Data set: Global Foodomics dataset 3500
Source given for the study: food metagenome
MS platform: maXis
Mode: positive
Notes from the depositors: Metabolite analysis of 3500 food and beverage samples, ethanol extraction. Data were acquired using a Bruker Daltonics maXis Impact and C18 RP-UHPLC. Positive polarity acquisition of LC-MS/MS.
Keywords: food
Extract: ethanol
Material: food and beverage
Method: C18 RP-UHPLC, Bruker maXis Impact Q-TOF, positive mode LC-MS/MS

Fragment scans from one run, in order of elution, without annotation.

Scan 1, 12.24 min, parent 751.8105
mass = 706.1503; 706.4850; 706.8173; 707.1536; 707.4875; 707.8157; 725.8292; 749.5040; 749.8384
Height = 950; 1000; 477; 292; 128; 41; 33; 32; 41

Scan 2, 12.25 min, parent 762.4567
mass = 164.0083; 621.4828; 706.1501; 706.4865; 706.8196; 707.1535; 707.4885
Height = 45; 43; 896; 1000; 699; 295; 125

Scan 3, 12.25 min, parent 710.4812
mass = 706.4847; 706.8190; 707.1537; 707.4869; 707.8220; 708.1560
Height = 147; 1000; 830; 411; 131; 37

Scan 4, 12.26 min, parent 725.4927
mass = 117.0904; 438.2859; 447.2967; 467.3101; 706.1500; 706.4842; 706.8209; 707.1558; 707.4850; 725.4971
Height = 34; 38; 34; 37; 940; 1000; 712; 300; 71; 345

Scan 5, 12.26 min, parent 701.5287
mass = 117.0908; 157.1045; 175.1334; 186.1234; 233.1760; 313.1993; 331.2105; 351.2266; 371.2422; 380.2469; 380.7489; 389.2524; 409.2674; 409.7707; 429.2830; 438.2888; 438.7901; 447.2944; 448.2986; 467.3088; 467.8106; 496.3311; 496.8330; 505.3354; 525.3511; 525.8535; 554.3731; 554.8748; 563.3776; 583.3949; 583.8973; 612.4155; 621.4214; 622.4222; 679.4626; 680.4651
Height = 335; 177; 320; 304; 201; 246; 171; 315; 236; 662; 250; 571; 882; 368; 169; 1000; 420; 783; 164; 969; 473; 854; 421; 523; 653; 318; 413; 279; 549; 284; 174; 176; 524; 189; 663; 225

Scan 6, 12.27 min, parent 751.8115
mass = 706.1497; 706.4838; 706.7302; 706.8181; 707.1536; 707.4816; 707.8269; 725.8312; 726.1717; 749.4997; 749.8397; 750.1731
Height = 813; 1000; 33; 513; 268; 95; 44; 41; 54; 65; 43; 40

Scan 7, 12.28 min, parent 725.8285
mass = 380.2455; 389.2546; 409.2689; 438.2881; 447.2940; 467.3094; 496.3252; 505.3391; 525.3486; 563.3828; 679.4641; 706.1500; 706.4841; 706.8184; 707.1537; 707.4880; 725.8306
Height = 43; 34; 49; 60; 47; 55; 36; 34; 32; 34; 41; 910; 1000; 645; 244; 96; 695

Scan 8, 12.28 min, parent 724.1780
mass = 175.1346; 389.2538; 409.2666; 438.2865; 438.7929; 447.2924; 467.3036; 467.8136; 496.3252; 496.8323; 505.3385; 525.3497; 563.3742; 621.4213; 679.4642; 706.1496; 706.4837; 706.8182; 707.1527; 707.4858; 720.4909; 721.5039
Height = 30; 51; 46; 70; 41; 46; 52; 39; 65; 37; 61; 40; 60; 40; 32; 1000; 971; 425; 124; 66; 33; 33

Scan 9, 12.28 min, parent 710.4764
mass = 706.4837; 706.8185; 707.1533; 707.4870; 707.8219; 708.1545
Height = 143; 1000; 800; 420; 116; 33

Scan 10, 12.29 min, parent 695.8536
mass = 117.0915; 157.1049; 157.1227; 175.1319; 186.1254; 233.1747; 313.1997; 331.2086; 342.2213; 351.2259; 371.2425; 380.2469; 380.7494; 389.2529; 409.2668; 409.7690; 438.2878; 438.7900; 447.2948; 467.3112; 467.8126; 487.3219; 496.3304; 496.8312; 505.3372; 506.3342; 525.3516; 525.8518; 554.3741; 554.8756; 563.3777; 583.3956; 612.4119; 621.4192; 622.4281; 679.4624
Height = 573; 230; 191; 391; 274; 274; 290; 198; 195; 383; 256; 754; 277; 764; 907; 344; 948; 315; 961; 1000; 390; 161; 834; 469; 647; 195; 618; 261; 479; 198; 385; 280; 187; 378; 167; 451

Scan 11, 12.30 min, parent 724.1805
mass = 117.0916; 175.1359; 233.1762; 331.2101; 342.2247; 351.2259; 371.2437; 380.2448; 389.2499; 409.2670; 409.7674; 438.2882; 438.7899; 439.2914; 447.2950; 467.3117; 467.8123; 496.3333; 496.8336; 505.3387; 525.3524; 525.8551; 554.3690; 554.8751; 563.3731; 583.3909; 583.9005; 612.4196; 621.4203; 679.4632; 706.1504; 706.4857; 706.8185; 707.1571; 707.4866; 720.9915
Height = 79; 101; 50; 56; 47; 49; 43; 93; 76; 111; 57; 131; 92; 41; 125; 108; 78; 106; 94; 66; 88; 85; 63; 44; 75; 56; 59; 46; 90; 101; 1000; 956; 507; 175; 67; 43

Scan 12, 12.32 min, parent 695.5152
mass = 115.0769; 117.0911; 157.1049; 157.1207; 175.1326; 186.1259; 233.1742; 313.2005; 331.2101; 351.2255; 351.7270; 371.2398; 380.2448; 380.7482; 389.2534; 390.2561; 400.2634; 409.2667; 409.7703; 438.2892; 438.7928; 447.2920; 467.3088; 467.8070; 496.3319; 496.8344; 505.3377; 525.3508; 525.8541; 554.3770; 554.8753; 563.3765; 583.8946; 621.4191; 622.4240; 679.4644
Height = 208; 516; 234; 250; 401; 261; 204; 337; 253; 347; 206; 272; 766; 240; 887; 212; 234; 915; 443; 1000; 523; 782; 899; 534; 937; 414; 660; 440; 339; 274; 215; 523; 209; 477; 218; 376

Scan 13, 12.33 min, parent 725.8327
mass = 117.0910; 157.1245; 175.1337; 186.1222; 233.1755; 313.1982; 331.2094; 371.2440; 380.2462; 380.7482; 389.2527; 409.2652; 409.7681; 438.2900; 438.7921; 447.2939; 467.3089; 467.8148; 496.3315; 496.8323; 505.3384; 525.3530; 525.8567; 554.3701; 554.8712; 563.3773; 583.3917; 612.9170; 621.4164; 679.4653; 706.1492; 706.4838; 706.8195; 707.1548; 707.4825; 725.8326
Height = 21; 19; 20; 20; 18; 26; 17; 21; 47; 22; 38; 60; 26; 76; 34; 58; 62; 39; 70; 42; 46; 48; 28; 22; 26; 36; 29; 20; 40; 43; 226; 267; 137; 52; 18; 1000

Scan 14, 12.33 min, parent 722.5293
mass = 115.0752; 117.0915; 157.1025; 175.1340; 186.1235; 233.1735; 313.1984; 331.2117; 351.2227; 371.2441; 380.2462; 389.2526; 409.2657; 409.7699; 438.2887; 438.7888; 447.2924; 448.3001; 467.3076; 467.8133; 496.3315; 496.8341; 505.3361; 525.3531; 525.8522; 554.3699; 554.8751; 563.3802; 583.3966; 621.4221; 679.4636; 680.4655; 706.1528; 706.4865; 706.8115; 720.7461
Height = 159; 310; 198; 275; 290; 233; 233; 155; 191; 242; 457; 366; 574; 306; 1000; 294; 728; 186; 826; 296; 531; 338; 339; 511; 266; 362; 173; 496; 278; 439; 508; 179; 203; 178; 172; 169

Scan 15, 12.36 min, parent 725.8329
mass = 117.0909; 175.1328; 186.1243; 233.1750; 313.1988; 351.2270; 371.2419; 380.2483; 380.7480; 389.2518; 409.2687; 409.7707; 438.2893; 438.7895; 447.2942; 467.3104; 467.8107; 495.3222; 496.3308; 496.8321; 505.3358; 506.3342; 525.3527; 525.8544; 554.3720; 554.8744; 563.3796; 583.3932; 612.4140; 621.4199; 679.4616; 706.1505; 706.4844; 706.8163; 707.1484; 725.8319
Height = 26; 19; 20; 13; 20; 23; 18; 35; 14; 34; 58; 22; 58; 34; 34; 62; 26; 13; 46; 36; 39; 13; 44; 25; 20; 19; 29; 15; 12; 37; 35; 86; 78; 47; 22; 1000

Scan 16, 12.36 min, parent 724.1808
mass = 117.0919; 157.1045; 175.1343; 186.1231; 233.1754; 244.1660; 313.2020; 351.2250; 371.2393; 380.2480; 380.7491; 389.2517; 409.2687; 409.7708; 438.2894; 438.7898; 447.2917; 467.3090; 467.8093; 496.3304; 496.8327; 505.3324; 525.3508; 525.8538; 554.3721; 554.8798; 563.3772; 564.3799; 583.3905; 612.4125; 621.4178; 679.4642; 680.4631; 706.1473; 706.4832; 706.8157
Height = 341; 258; 304; 323; 193; 197; 269; 382; 243; 573; 259; 518; 781; 404; 1000; 376; 794; 952; 399; 814; 388; 580; 634; 359; 488; 280; 571; 197; 277; 193; 608; 702; 239; 789; 886; 345

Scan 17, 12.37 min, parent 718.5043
mass = 108.0864; 115.0759; 117.0917; 157.1028; 175.1309; 186.1252; 233.1746; 313.2020; 351.2244; 380.2461; 380.7508; 389.2527; 409.2677; 409.7679; 438.2889; 447.2943; 467.3102; 467.8123; 487.3269; 496.3301; 496.8349; 505.3357; 506.3398; 525.3513; 525.8517; 554.3698; 554.8762; 563.3771; 583.3884; 597.4869; 612.4114; 619.4731; 621.4244; 622.4203; 679.4600; 680.4651
Height = 229; 201; 424; 212; 261; 216; 346; 240; 252; 573; 176; 487; 694; 300; 1000; 711; 771; 443; 192; 623; 340; 456; 218; 523; 260; 341; 186; 466; 222; 202; 192; 445; 469; 182; 601; 204

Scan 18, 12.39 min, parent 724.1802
mass = 117.0910; 157.1212; 175.1327; 186.1242; 233.1734; 313.1990; 351.2255; 371.2432; 380.2463; 380.7490; 389.2517; 409.2691; 409.7675; 438.2885; 438.7899; 447.2943; 448.2976; 467.3107; 467.8108; 496.3307; 496.8344; 505.3362; 525.3528; 525.8522; 554.3709; 554.8749; 563.3795; 583.3944; 583.8931; 612.4091; 621.4178; 679.4627; 680.4630; 706.1477; 706.4813; 706.8184
Height = 386; 209; 423; 265; 190; 260; 337; 255; 603; 211; 628; 927; 375; 1000; 446; 793; 205; 791; 588; 987; 453; 616; 545; 353; 552; 333; 624; 317; 233; 193; 599; 633; 236; 323; 352; 216

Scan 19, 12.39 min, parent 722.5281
mass = 117.0916; 157.1041; 175.1343; 186.1245; 233.1758; 313.1973; 342.2211; 351.2271; 371.2419; 380.2473; 380.7482; 389.2515; 409.2670; 409.7708; 438.2896; 438.7902; 447.2949; 448.2977; 467.3115; 467.8104; 496.3318; 496.8330; 497.3347; 505.3365; 525.3524; 525.8536; 554.3705; 554.8746; 563.3783; 583.3944; 583.8927; 612.4096; 621.4179; 622.4228; 679.4618; 680.4638
Height = 402; 292; 352; 356; 252; 315; 222; 354; 262; 729; 330; 648; 904; 353; 1000; 553; 877; 210; 966; 488; 829; 578; 223; 642; 702; 405; 645; 388; 606; 367; 277; 219; 645; 232; 793; 251

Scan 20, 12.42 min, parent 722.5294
mass = 117.0914; 157.1019; 175.1342; 186.1246; 233.1742; 313.1988; 351.2261; 371.2427; 380.2459; 380.7517; 389.2505; 409.2681; 409.7719; 438.2884; 438.7905; 439.2924; 447.2932; 448.2986; 467.3095; 467.8116; 468.3136; 496.3324; 496.8329; 505.3350; 525.3528; 525.8532; 554.3754; 554.8734; 563.3783; 583.3944; 583.8945; 612.4122; 621.4200; 622.4218; 679.4617; 680.4660
Height = 348; 217; 244; 322; 192; 200; 321; 266; 668; 257; 497; 751; 386; 957; 425; 180; 773; 191; 1000; 581; 183; 962; 427; 521; 669; 359; 410; 318; 443; 370; 205; 210; 493; 207; 661; 227

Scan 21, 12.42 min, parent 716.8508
mass = 117.0913; 157.1023; 157.1209; 175.1337; 186.1264; 233.1734; 273.1876; 313.2008; 351.2258; 371.2437; 380.2482; 380.7478; 389.2537; 409.2682; 409.7693; 429.2788; 438.2889; 438.7908; 439.2912; 447.2946; 448.2979; 467.3074; 467.8110; 496.3322; 496.8311; 505.3371; 525.3519; 525.8499; 554.3734; 554.8796; 563.3751; 583.3941; 583.8975; 597.4879; 621.4235; 679.4603
Height = 411; 181; 151; 268; 232; 252; 150; 200; 193; 194; 559; 146; 477; 558; 230; 168; 1000; 354; 145; 651; 163; 760; 365; 623; 249; 487; 527; 258; 323; 160; 355; 230; 139; 159; 183; 230

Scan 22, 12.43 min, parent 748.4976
mass = 706.1465; 706.4858; 706.8204; 707.1555; 725.4971; 725.8329; 726.1653; 726.5010; 726.8389; 727.1664; 746.2794; 746.5008
Height = 68; 116; 52; 37; 910; 1000; 741; 412; 144; 46; 32; 39

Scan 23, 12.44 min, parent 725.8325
mass = 117.0910; 175.1331; 186.1248; 233.1754; 313.1986; 331.2110; 342.2205; 351.2251; 371.2408; 380.2469; 380.7494; 389.2513; 409.2672; 409.7686; 438.2896; 438.7898; 447.2939; 448.2959; 467.3090; 467.8117; 496.3306; 496.8330; 505.3377; 525.3501; 525.8524; 554.3726; 554.8760; 563.3774; 583.3951; 583.8965; 612.4160; 621.4190; 622.4224; 679.4608; 680.4680; 725.8320
Height = 17; 15; 15; 10; 13; 12; 10; 18; 10; 28; 11; 31; 45; 23; 62; 24; 34; 9; 54; 24; 49; 22; 29; 42; 22; 28; 17; 30; 22; 14; 12; 29; 13; 39; 14; 1000

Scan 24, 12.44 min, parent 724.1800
mass = 117.0908; 157.1053; 175.1334; 186.1242; 233.1754; 313.1982; 351.2261; 371.2418; 380.2470; 380.7484; 389.2518; 409.2680; 409.7699; 438.2881; 438.7911; 447.2937; 448.2976; 467.3102; 467.8117; 496.3301; 496.8342; 497.3344; 505.3379; 506.3375; 525.3513; 525.8541; 554.3727; 554.8744; 563.3775; 583.3939; 583.8963; 612.4150; 621.4207; 622.4212; 679.4608; 680.4662
Height = 365; 208; 352; 300; 212; 236; 257; 217; 583; 220; 625; 824; 371; 979; 454; 687; 196; 1000; 481; 888; 447; 199; 619; 197; 666; 373; 471; 339; 594; 310; 217; 214; 618; 260; 692; 270

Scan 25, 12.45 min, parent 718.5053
mass = 115.0755; 117.0911; 157.1060; 157.1203; 175.1333; 186.1236; 233.1747; 313.1974; 331.2115; 342.2228; 351.2234; 371.2399; 380.2468; 380.7483; 389.2526; 409.2669; 409.7674; 429.2823; 438.2886; 438.7919; 447.2952; 467.3086; 467.8112; 496.3305; 496.8320; 505.3346; 525.3529; 525.8544; 554.3715; 554.8744; 563.3774; 583.3950; 612.4126; 621.4191; 679.4628; 680.4639
Height = 180; 509; 181; 184; 350; 246; 264; 167; 187; 170; 249; 159; 548; 154; 606; 785; 168; 173; 1000; 355; 738; 868; 315; 674; 364; 566; 529; 219; 338; 202; 498; 288; 170; 432; 470; 153

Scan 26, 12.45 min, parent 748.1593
mass = 725.5001; 725.8311; 726.1638; 726.5005; 726.8375; 727.1726; 744.8342
Height = 812; 1000; 616; 334; 90; 42; 34

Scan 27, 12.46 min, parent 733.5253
mass = 99.0810; 108.0852; 117.0894; 175.0729; 175.1339; 307.1027; 313.2011; 380.2512; 389.2527; 438.2828; 447.2916; 467.8175; 505.3371; 525.3504; 554.3719; 563.3755; 621.4155; 622.4382; 679.4612; 680.4663; 707.1528; 730.4987; 730.8207; 731.1579; 731.4899; 731.8286
Height = 115; 103; 164; 130; 136; 99; 99; 121; 165; 103; 200; 130; 213; 217; 155; 355; 135; 103; 130; 144; 223; 176; 1000; 766; 689; 433

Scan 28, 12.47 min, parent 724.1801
mass = 117.0919; 157.1045; 175.1339; 186.1237; 233.1741; 313.2004; 331.2097; 351.2260; 371.2419; 380.2469; 380.7480; 389.2517; 409.2675; 409.7713; 438.2880; 438.7900; 447.2935; 448.2961; 467.3095; 467.8104; 496.3301; 496.8343; 505.3360; 506.3402; 525.3514; 525.8538; 554.3727; 554.8751; 563.3777; 583.3930; 583.8958; 612.4143; 621.4207; 622.4217; 679.4622; 680.4680
Height = 426; 208; 283; 359; 220; 242; 212; 325; 218; 645; 238; 581; 952; 427; 983; 495; 809; 202; 1000; 486; 960; 463; 618; 194; 724; 445; 547; 332; 646; 342; 278; 212; 661; 271; 777; 269

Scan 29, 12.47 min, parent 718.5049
mass = 115.0755; 117.0911; 157.1037; 175.1336; 186.1254; 233.1751; 313.1993; 331.2097; 351.2254; 371.2409; 380.2471; 380.7478; 389.2531; 409.2673; 409.7707; 429.2826; 438.2901; 438.7906; 447.2938; 448.2989; 467.3099; 467.8120; 487.3265; 496.3318; 496.8328; 505.3366; 525.3499; 525.8524; 554.3716; 563.3787; 583.3926; 583.8961; 612.4124; 621.4194; 679.4607; 680.4631
Height = 189; 535; 277; 456; 383; 216; 236; 189; 381; 332; 734; 266; 653; 930; 340; 250; 1000; 345; 908; 209; 916; 417; 177; 885; 304; 689; 617; 384; 493; 478; 281; 219; 214; 543; 563; 203

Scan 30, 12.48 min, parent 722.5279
mass = 117.0915; 157.1041; 175.1329; 186.1243; 215.1465; 233.1752; 313.2003; 331.2101; 351.2264; 371.2426; 380.2469; 380.7486; 389.2517; 409.2684; 409.7691; 438.2883; 438.7916; 439.2930; 447.2942; 448.2955; 467.3099; 467.8123; 496.3317; 496.8322; 505.3357; 525.3513; 525.8535; 554.3729; 554.8753; 563.3777; 583.3936; 583.8962; 612.4131; 621.4186; 679.4622; 680.4615
Height = 387; 264; 304; 286; 192; 265; 206; 185; 314; 288; 509; 237; 531; 936; 379; 998; 490; 178; 784; 203; 1000; 548; 888; 496; 595; 706; 450; 534; 279; 543; 416; 247; 232; 562; 701; 278

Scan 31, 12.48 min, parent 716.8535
mass = 117.0913; 157.1038; 157.1209; 175.1332; 186.1243; 215.1453; 233.1742; 313.1988; 331.2111; 351.2260; 371.2444; 380.2462; 380.7517; 389.2514; 409.2674; 409.7678; 438.2891; 438.7914; 447.2935; 467.3094; 467.8107; 468.3166; 487.3266; 496.3304; 496.8345; 505.3351; 525.3517; 525.8555; 554.3727; 554.8768; 563.3771; 583.3935; 583.8970; 612.4168; 621.4233; 679.4662
Height = 402; 227; 167; 398; 293; 237; 293; 261; 216; 387; 192; 608; 266; 562; 892; 383; 1000; 362; 818; 953; 492; 153; 176; 948; 450; 615; 723; 357; 400; 271; 466; 264; 221; 186; 268; 407

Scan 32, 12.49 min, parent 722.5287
mass = 117.0911; 175.1327; 186.1240; 313.1998; 331.2117; 351.2261; 371.2410; 380.2460; 380.7490; 389.2518; 409.2683; 409.7717; 438.2888; 438.7906; 447.2939; 448.2998; 467.3102; 467.8117; 468.3127; 496.3312; 496.8328; 497.3336; 505.3359; 525.3517; 525.8531; 554.3733; 554.8754; 563.3770; 564.3820; 583.3932; 583.8945; 612.4138; 621.4197; 622.4225; 679.4626; 680.4655
Height = 369; 258; 279; 229; 193; 295; 217; 505; 223; 482; 839; 350; 872; 458; 681; 178; 1000; 502; 196; 858; 477; 194; 498; 645; 421; 518; 313; 530; 171; 334; 244; 224; 503; 179; 677; 267

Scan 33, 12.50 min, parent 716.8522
mass = 117.0913; 157.1055; 157.1208; 175.1326; 186.1246; 215.1462; 233.1744; 313.1986; 331.2100; 342.2202; 351.2276; 371.2415; 380.2457; 380.7470; 389.2505; 409.2677; 409.7685; 429.2841; 438.2878; 438.7901; 447.2928; 448.2985; 467.3094; 467.8118; 496.3314; 496.8314; 505.3369; 525.3519; 525.8516; 554.3712; 554.8765; 563.3760; 583.3954; 583.8967; 621.4205; 679.4633
Height = 557; 269; 222; 495; 319; 168; 303; 245; 215; 207; 408; 350; 580; 298; 596; 925; 292; 181; 1000; 497; 757; 233; 987; 565; 830; 442; 535; 595; 352; 472; 223; 401; 266; 231; 370; 340

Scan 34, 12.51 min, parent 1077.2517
mass = 99.0807; 115.0742; 117.0903; 133.0860; 157.1065; 157.1251; 175.1335; 186.1240; 206.1421; 215.1478; 233.1754; 244.1669; 307.2595; 389.2503; 447.3053; 505.3358; 563.3819; 621.4178; 622.4299; 679.4586; 680.4777; 737.5064; 738.5164; 795.5511; 796.5500; 853.5899; 854.5878; 911.6269; 912.6154; 969.6736; 970.6720; 1074.2661; 1074.4380; 1074.7732; 1075.2798; 1077.2531
Height = 17; 12; 32; 15; 12; 33; 31; 13; 21; 21; 14; 21; 52; 23; 16; 35; 21; 34; 15; 40; 28; 49; 16; 42; 19; 35; 17; 49; 14; 34; 15; 31; 17; 44; 27; 1000

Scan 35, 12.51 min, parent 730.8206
mass = 157.1232; 175.1326; 186.1256; 389.2552; 447.2878; 505.3391; 563.3792; 621.4194; 679.4612; 706.1499; 706.4796; 726.1711; 726.5032; 726.8330; 727.1696; 727.5024; 727.8356; 730.8192
Height = 31; 40; 31; 35; 39; 42; 46; 49; 59; 37; 33; 76; 138; 348; 1000; 408; 108; 178

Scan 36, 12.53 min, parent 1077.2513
mass = 99.0809; 117.0907; 157.1237; 175.1356; 177.1183; 186.1246; 206.1394; 215.1469; 244.1707; 307.2631; 331.2151; 371.2430; 389.2488; 447.2953; 505.3453; 563.3745; 621.4217; 622.4169; 679.4601; 680.4697; 737.5002; 738.5073; 795.5477; 796.5535; 853.5895; 854.5920; 911.6306; 912.6323; 969.6710; 970.6766; 1027.7218; 1028.7147; 1074.2756; 1074.7732; 1075.2748; 1077.2522
Height = 17; 32; 30; 16; 12; 38; 13; 23; 11; 50; 11; 16; 17; 27; 30; 40; 32; 14; 34; 12; 55; 17; 44; 15; 39; 18; 35; 16; 42; 18; 19; 17; 26; 21; 23; 1000

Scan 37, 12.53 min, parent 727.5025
mass = 725.4976; 725.8320
Height = 825; 1000

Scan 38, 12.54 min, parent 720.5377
mass = 117.0913; 157.1037; 175.1335; 186.1241; 233.1763; 313.1997; 331.2109; 342.2219; 351.2254; 371.2412; 380.2467; 380.7487; 389.2521; 409.2681; 409.7692; 438.2893; 438.7905; 447.2931; 448.2976; 467.3101; 467.8112; 496.3311; 496.8334; 505.3360; 525.3513; 525.8530; 554.3732; 554.8742; 563.3773; 583.3945; 583.8956; 612.4156; 621.4201; 622.4223; 679.4623; 680.4661
Height = 354; 152; 275; 291; 204; 250; 161; 160; 277; 235; 637; 264; 478; 833; 410; 1000; 384; 660; 158; 926; 480; 842; 375; 499; 715; 333; 451; 284; 434; 302; 185; 208; 407; 152; 491; 194

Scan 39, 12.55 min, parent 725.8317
mass = 117.0912; 157.1032; 175.1332; 186.1240; 233.1753; 313.1999; 331.2107; 342.2219; 351.2251; 371.2400; 380.2464; 380.7474; 389.2516; 409.2673; 409.7695; 438.2889; 438.7913; 447.2950; 467.3103; 467.8111; 496.3308; 496.8331; 505.3362; 525.3519; 525.8532; 554.3726; 554.8750; 563.3787; 583.3935; 583.8954; 612.4136; 621.4186; 622.4210; 679.4621; 680.4644; 725.8320
Height = 15; 11; 12; 13; 8; 9; 8; 8; 13; 10; 26; 10; 23; 36; 16; 42; 20; 32; 43; 23; 38; 20; 27; 33; 18; 23; 15; 23; 17; 8; 9; 24; 9; 30; 14; 1000

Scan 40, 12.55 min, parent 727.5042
mass = 725.4974; 725.8323
Height = 822; 1000
